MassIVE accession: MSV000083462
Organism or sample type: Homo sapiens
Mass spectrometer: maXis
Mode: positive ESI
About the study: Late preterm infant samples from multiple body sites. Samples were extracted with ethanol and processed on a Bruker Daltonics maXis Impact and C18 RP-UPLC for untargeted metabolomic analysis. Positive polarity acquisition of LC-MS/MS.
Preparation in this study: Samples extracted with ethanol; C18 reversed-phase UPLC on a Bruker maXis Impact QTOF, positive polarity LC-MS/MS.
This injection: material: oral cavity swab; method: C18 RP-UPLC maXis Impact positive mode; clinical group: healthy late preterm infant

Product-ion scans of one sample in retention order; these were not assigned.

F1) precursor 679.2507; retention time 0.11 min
over 20%:
337.1045 365.1363 366.1385
5 to 20%:
338.1070
up to 5%:
391.0844

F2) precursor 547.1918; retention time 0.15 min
over 20%:
337.1052 338.1080
5 to 20%:
233.0773

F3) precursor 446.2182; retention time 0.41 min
over 20%:
86.0971 132.1022 149.0596 233.0778
5 to 20%:
233.0310 234.0811 337.1043 338.1100

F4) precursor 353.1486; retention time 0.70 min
over 20%:
189.0443 191.0590 207.0539 209.0694 219.0547 237.0650
5 to 20%:
112.9909 115.0072 131.0036 133.0158 149.0135 151.0279 169.0380 171.0331 173.0486 210.0747 220.0583 307.1417
up to 5%:
157.0849 221.0776 238.0653 239.0698

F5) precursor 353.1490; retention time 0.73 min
over 20%:
189.0435 191.0590 207.0540 209.0695 219.0540 237.0643
5 to 20%:
112.9903 115.0069 131.0015 133.0189 149.0141 151.0266 171.0336 173.0486 192.0640 210.0715 220.0575 238.0656 307.1441
up to 5%:
105.0332 141.0911 169.0378

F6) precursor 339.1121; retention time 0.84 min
over 20%:
105.0340 163.0756 337.1065
5 to 20%:
157.0851 215.0235
up to 5%:
257.0353 339.1076

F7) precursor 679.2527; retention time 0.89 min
over 20%:
337.1061 365.1367
5 to 20%:
338.1081 366.1398
up to 5%:
367.1425

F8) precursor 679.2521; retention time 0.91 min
over 20%:
337.1055 365.1360
5 to 20%:
338.1089 366.1411
up to 5%:
367.1458

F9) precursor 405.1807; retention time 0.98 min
over 20%:
199.0650 217.0755 235.0854 245.0695 263.0812
5 to 20%:
218.0779 227.0599 246.0733
up to 5%:
143.1076 181.0551 200.0680 264.0842 341.1634

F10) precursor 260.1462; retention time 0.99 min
over 20%:
118.0463 171.0863 180.0913 199.0646 217.0753
5 to 20%:
125.0969 127.0508 144.0614 151.0705 162.0824 173.0474 191.0565 235.0850
up to 5%:
107.0853 109.0427 143.1053 147.0317 155.0387 159.0348 181.0535 218.0758

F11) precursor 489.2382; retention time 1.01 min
over 20%:
205.0382 311.1169 329.1275
5 to 20%:
169.0194 171.0863 180.0907 187.0283 199.0653 217.0753 223.0514 235.0868 312.1177 330.1316
up to 5%:
218.0804 313.1281 347.1390

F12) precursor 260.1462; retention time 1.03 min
over 20%:
118.0470 125.0969 127.0520 171.0866 180.0918 199.0643 217.0755
5 to 20%:
100.0396 105.0325 129.0215 143.1077 144.0615 146.0049 151.0704 162.0816 163.0275 173.0497 181.0560 197.0144 215.0226 218.0769 235.0877
